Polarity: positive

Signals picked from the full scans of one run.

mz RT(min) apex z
1043.144 3.37 1.1e3 1
745.212 3.37 3.2e2 -
1040.138 3.37 3.0e2 1
963.189 3.37 2.4e2 -
907.267 3.38 9.5e3 1
415.162 3.38 1.9e3 -
416.157 3.38 1.3e3 1
253.108 3.38 1.1e3 -
381.135 3.38 9.6e2 1
254.103 3.38 8.3e2 1
494.114 3.38 5.2e2 1
184.113 3.38 5.0e2 -
203.127 3.38 3.5e2 -
185.121 3.38 2.4e2 -
204.123 3.38 1.7e2 -
138.127 3.38 1.1e2 -
615.276 3.38 9.6e1 -
576.206 3.38 5.0e1 -
862.217 3.40 1.9e3 1
369.107 3.42 9.9e2 1
502.977 3.42 7.1e1 -
207.056 3.43 9.3e2 -
504.983 3.43 6.1e2 1
130.063 3.43 5.6e2 1
773.211 3.47 9.8e1 -
141.957 3.49 5.4e1 -
140.994 3.50 6.2e1 -
665.079 3.55 6.4e1 -
757.216 3.57 1.4e4 1
611.156 3.57 1.7e3 -
449.102 3.57 1.3e3 -
193.047 3.57 5.5e2 -
785.666 3.57 3.6e2 2
813.133 3.57 3.3e2 -
667.074 3.57 2.2e2 -
613.161 3.57 1.8e2 -
815.134 3.57 1.6e2 -
585.107 3.57 7.5e1 -
879.103 3.57 4.4e1 -
147.044 3.62 1.5e2 -
139.987 3.64 4.5e1 -
184.984 3.66 6.8e1 -
641.167 3.67 3.8e2 1
138.980 3.67 5.7e1 -
111.017 3.69 5.4e1 -
653.082 3.74 1.2e2 -
741.218 3.76 3.2e4 1
595.163 3.76 4.9e3 1
433.107 3.76 3.4e3 1
887.277 3.76 1.3e3 1
769.172 3.76 9.8e2 1
1538.367 3.76 5.8e2 -
797.139 3.76 4.6e2 1
770.674 3.76 4.2e2 -
1540.362 3.76 3.2e2 -
651.082 3.76 2.3e2 -
843.150 3.76 2.0e2 -
794.130 3.76 1.9e2 1
530.055 3.76 1.9e2 1
648.073 3.76 1.2e2 1
287.052 3.76 7.4e1 -
579.170 3.76 7.1e1 -
129.054 3.76 6.3e1 -
867.096 3.76 6.3e1 -
419.577 3.76 4.4e1 -
869.106 3.77 8.8e1 1
866.111 3.84 1.7e2 1
669.111 3.84 1.6e2 -
388.250 3.84 1.5e2 -
207.060 3.86 1.3e3 -
225.073 3.86 7.8e2 -
660.308 3.86 5.4e2 1
208.068 3.86 2.2e2 -
489.049 3.86 2.2e2 -
440.038 3.86 1.9e2 -
224.065 3.86 1.1e2 -
409.111 3.86 6.1e1 -
177.053 3.86 6.1e1 -
278.028 3.86 6.0e1 -
490.059 3.86 4.9e1 -
600.285 3.88 3.4e2 -
595.162 3.89 5.0e2 -
596.157 3.89 1.5e2 -
184.987 3.91 7.2e1 -
138.978 3.93 6.7e1 -
373.127 3.96 8.5e1 -
355.109 3.96 8.3e1 -
630.295 3.98 1.5e2 -
449.103 4.00 1.6e3 1
639.109 4.00 7.9e2 2
713.082 4.00 3.3e2 -
664.069 4.00 2.6e2 1
643.149 4.00 2.5e2 -
715.079 4.00 1.8e2 -
207.065 4.00 1.7e2 -
225.074 4.00 1.2e2 -
773.213 4.00 7.1e1 -
667.078 4.00 6.5e1 -
448.098 4.00 6.0e1 -
611.157 4.01 2.5e4 1
705.081 4.01 4.7e1 -
145.048 4.01 4.6e1 -
660.307 4.03 4.7e2 1
505.021 4.03 1.2e2 -
186.957 4.06 4.8e1 -
581.145 4.10 3.1e3 1
757.213 4.10 2.5e2 1
450.108 4.10 8.5e1 -
613.151 4.10 5.5e1 -
627.153 4.12 9.2e3 1
303.044 4.12 2.6e3 1
465.098 4.12 1.4e3 -
683.071 4.12 7.6e2 1
381.028 4.12 4.5e2 -
680.065 4.12 3.0e2 -
1311.226 4.12 2.9e2 -
681.068 4.12 2.2e2 -
518.009 4.12 1.4e2 -
301.031 4.12 8.9e1 -
480.164 4.13 5.9e1 -
787.225 4.18 9.9e1 1
145.954 4.18 8.1e1 -
207.065 4.18 7.4e1 -
140.991 4.18 6.6e1 -
741.224 4.23 1.0e2 -
133.975 4.23 4.5e1 -
489.030 4.27 1.8e2 -
595.161 4.29 3.0e4 1
433.107 4.29 1.9e3 -
623.115 4.29 9.0e2 2
1246.245 4.29 6.5e2 1
699.082 4.29 2.2e2 1
698.090 4.29 1.4e2 -
649.079 4.29 1.2e2 -
435.116 4.29 1.1e2 -
695.096 4.30 6.6e1 -
449.101 4.32 3.7e3 1
741.219 4.32 4.6e2 -
1189.324 4.32 3.4e2 -
236.181 4.32 2.2e2 -
547.051 4.32 7.4e1 -
301.033 4.32 4.6e1 -
1275.255 4.34 4.8e2 1
1129.195 4.34 2.8e2 -
625.171 4.35 4.0e4 1
463.117 4.35 1.8e3 1
654.125 4.35 4.8e2 -
1929.436 4.35 4.7e2 -
678.084 4.35 2.7e2 1
1309.261 4.35 1.6e2 -
674.090 4.35 5.2e1 -
145.049 4.37 5.1e1 -
544.259 4.39 1.1e3 1
1291.247 4.39 3.0e2 1
706.079 4.39 1.1e2 -
542.247 4.39 8.8e1 -
646.617 4.39 8.1e1 -
1261.241 4.39 7.6e1 1
647.618 4.39 5.9e1 -
484.240 4.39 5.8e1 -
1290.248 4.39 5.0e1 -
737.037 4.39 4.8e1 -
611.156 4.40 1.5e4 1
449.101 4.40 3.1e3 1
1277.231 4.40 1.2e3 -
288.054 4.40 1.1e3 1
667.076 4.40 9.5e2 1
381.028 4.40 5.3e2 -
383.024 4.40 2.5e2 -
955.123 4.40 2.5e2 -
1281.238 4.40 2.3e2 -
666.076 4.40 8.2e1 -
633.139 4.40 8.0e1 -
736.037 4.40 5.1e1 -
514.248 4.42 2.1e3 1
502.016 4.42 1.8e2 -
530.243 4.42 8.2e1 -
741.211 4.44 7.3e1 -
595.160 4.46 2.6e3 1
697.086 4.46 9.4e1 -
519.042 4.46 5.6e1 -
140.952 4.51 6.5e1 -
160.075 4.56 1.5e2 -
433.109 4.63 1.0e4 1
581.175 4.63 2.3e3 1
1213.251 4.63 9.3e2 -
676.112 4.63 6.0e2 -
1215.249 4.63 5.7e2 1
681.095 4.63 2.8e2 1
1157.332 4.63 1.9e2 -
287.051 4.63 1.8e2 -
635.091 4.63 9.8e1 -
633.085 4.63 8.9e1 -
675.102 4.63 5.2e1 -
637.082 4.63 4.7e1 -
579.165 4.64 2.8e4 -
530.055 4.64 4.0e2 1
717.141 4.64 2.3e2 -
1069.187 4.64 1.0e2 -
573.076 4.64 8.3e1 -
572.084 4.64 6.3e1 -
468.244 4.68 4.2e2 1
463.117 4.69 3.5e3 1
706.124 4.69 5.0e2 -
1275.273 4.69 3.7e2 -
711.101 4.69 2.7e2 -
708.118 4.69 2.5e2 -
747.152 4.69 2.4e2 1
601.092 4.69 1.5e2 -
665.097 4.69 8.7e1 -
737.059 4.69 7.6e1 -
735.055 4.69 7.0e1 -
609.177 4.71 2.2e4 1
560.066 4.71 4.1e2 -
562.057 4.71 2.3e2 -
558.064 4.71 7.8e1 -
663.091 4.71 7.6e1 -
736.057 4.71 5.6e1 -
111.017 4.71 5.1e1 -
303.049 4.71 5.0e1 -
438.231 4.73 2.7e3 1
292.200 4.73 2.3e2 -
558.277 4.74 4.5e2 -
498.253 4.76 2.2e3 1
322.210 4.76 2.7e2 -
530.264 4.78 1.1e2 -
528.265 4.80 1.1e3 -
130.064 4.80 1.1e2 -
158.960 4.80 1.1e2 -
111.019 4.80 7.0e1 -
468.243 4.83 2.0e3 1
355.115 4.83 2.3e2 1
188.109 4.83 1.7e2 -
563.060 4.83 9.0e1 -
489.139 4.83 5.2e1 -
325.106 4.83 5.0e1 -
541.178 4.86 3.0e2 -
271.087 4.86 6.0e1 -
737.079 4.91 8.9e2 -
739.075 4.91 4.0e2 -
735.077 4.91 2.1e2 -
177.055 4.91 1.1e2 -
392.037 4.91 6.9e1 -
111.017 4.91 6.5e1 -
498.250 4.93 4.6e3 1
340.074 4.93 4.2e2 -
394.038 4.93 3.9e2 -
208.068 4.93 3.9e2 1
353.013 4.93 2.9e2 -
231.974 4.93 2.6e2 -
396.035 4.93 1.9e2 -
175.038 4.93 1.8e2 -
339.065 4.93 1.2e2 -
177.051 4.93 1.1e2 -
225.076 4.95 4.5e1 -
207.063 5.00 6.9e2 -
397.002 5.00 3.1e2 -
398.999 5.00 1.4e2 -
178.033 5.05 7.3e2 -
114.036 5.05 5.0e2 -
279.959 5.05 2.1e2 -
184.984 5.12 8.0e1 -
479.112 5.15 1.9e2 -
317.063 5.15 1.0e2 -
186.959 5.22 5.6e1 -
111.018 5.36 7.6e1 -
140.952 5.42 7.3e1 -
154.967 5.51 4.4e1 -
140.992 5.54 6.9e1 -
722.289 5.61 2.5e2 1
530.247 5.61 1.3e2 -
204.123 5.75 5.9e1 -
145.954 5.76 9.1e1 -
369.113 5.78 6.7e1 -
457.202 5.80 8.7e1 -
141.959 5.85 8.4e1 -
140.952 5.90 7.2e1 -
111.018 5.95 1.0e2 -
736.303 5.97 1.9e3 1
544.262 5.97 4.2e2 1
734.286 5.97 2.2e2 1
396.608 5.97 1.4e2 -
193.049 5.97 1.3e2 -
397.607 5.97 8.3e1 -
768.289 5.97 7.1e1 -
784.291 5.97 6.8e1 -
207.064 5.97 6.8e1 -
530.247 5.99 1.3e2 1
193.046 5.99 1.2e2 -
706.287 5.99 8.8e1 -
115.964 6.04 2.7e2 -
140.993 6.10 6.3e1 -
117.960 6.16 1.2e2 -
154.969 6.22 4.8e1 -
111.018 6.33 1.3e2 -
186.951 6.33 4.4e1 -
111.017 6.48 1.5e2 -
112.015 6.48 6.2e1 -
140.991 6.61 8.2e1 -
101.965 6.61 6.0e1 -
133.974 6.63 6.3e1 -
186.967 6.68 6.7e1 -
138.978 6.72 9.5e1 -
158.961 6.99 1.4e2 -
137.964 6.99 6.9e1 -
186.967 7.18 7.9e1 -
143.959 7.19 1.7e2 -
139.985 7.19 5.0e1 -
112.016 7.23 4.5e1 -
145.954 7.26 8.4e1 -
141.958 7.35 9.4e1 -
111.018 7.38 1.1e2 -
112.015 7.46 5.0e1 -
186.955 7.46 4.5e1 -
101.009 7.57 6.4e1 -
139.987 7.58 6.1e1 -
137.964 7.67 6.5e1 -
111.017 7.72 1.3e2 -
186.967 7.75 8.8e1 -
140.952 7.77 6.7e1 -
133.975 7.87 6.8e1 -
140.991 7.94 7.4e1 -
111.017 7.96 1.4e2 -
141.959 8.08 9.7e1 -
112.016 8.09 5.0e1 -
184.985 8.23 7.9e1 -
138.978 8.25 8.5e1 -
145.955 8.54 7.3e1 -
111.017 8.57 2.2e2 -
112.015 8.57 6.2e1 -
140.952 8.60 6.4e1 -
125.965 8.60 4.5e1 -
139.986 8.66 5.2e1 -
140.993 8.69 6.7e1 -
112.015 8.71 5.9e1 -
111.018 8.72 1.8e2 -
158.961 8.72 1.2e2 -
186.963 8.76 7.0e1 -
145.952 8.83 7.5e1 -
186.956 8.83 4.6e1 -
140.990 8.94 6.8e1 -
186.965 8.98 7.3e1 -
184.985 8.98 7.2e1 -
137.962 9.00 5.7e1 -
419.224 9.06 6.0e1 -
140.993 9.06 5.4e1 -
486.096 9.08 4.7e1 -
105.069 9.20 1.9e2 -
323.040 9.20 1.4e2 1
790.374 9.20 1.2e2 1
222.048 9.20 6.3e1 2
387.174 9.22 1.8e3 1
474.244 9.22 3.0e2 1
466.219 9.22 2.9e2 1
121.064 9.22 2.6e2 1
418.218 9.22 2.6e2 -
404.204 9.22 2.4e2 1
489.101 9.22 2.2e2 1
111.017 9.22 2.1e2 -
488.260 9.22 1.2e2 -
267.121 9.22 9.9e1 1
112.016 9.22 9.7e1 -
281.098 9.22 8.4e1 -
369.166 9.22 6.7e1 1
355.106 9.22 6.6e1 2
432.236 9.23 7.2e1 -
125.964 9.25 4.7e1 -
140.989 9.27 6.9e1 -
113.964 9.37 1.1e2 -
111.018 9.51 2.2e2 -
112.016 9.51 1.1e2 -
139.987 9.64 5.3e1 -
140.989 9.66 7.7e1 -
145.954 9.69 8.0e1 -
112.016 9.85 5.2e1 -
140.951 9.85 4.8e1 -
209.188 9.90 7.0e1 -
209.191 9.91 6.3e1 -
191.178 10.24 1.1e2 -
135.116 10.24 8.0e1 -
346.292 10.24 6.4e1 -
297.241 10.24 5.2e1 -
253.213 10.25 1.1e2 -
253.216 10.27 1.2e2 -
111.018 10.34 1.2e2 -
145.956 10.34 6.3e1 -
112.015 10.36 6.4e1 -
376.304 10.36 5.1e1 -
243.882 10.37 4.5e1 -
140.992 10.44 7.8e1 -
186.974 10.44 5.4e1 -
139.986 10.49 4.6e1 -
140.954 10.51 5.3e1 -
184.985 10.70 7.1e1 -
111.018 10.76 1.9e2 -
112.016 10.76 8.2e1 -
145.954 10.90 6.8e1 -
101.008 10.98 5.6e1 -
243.884 11.07 5.0e1 -
186.972 11.19 6.4e1 -
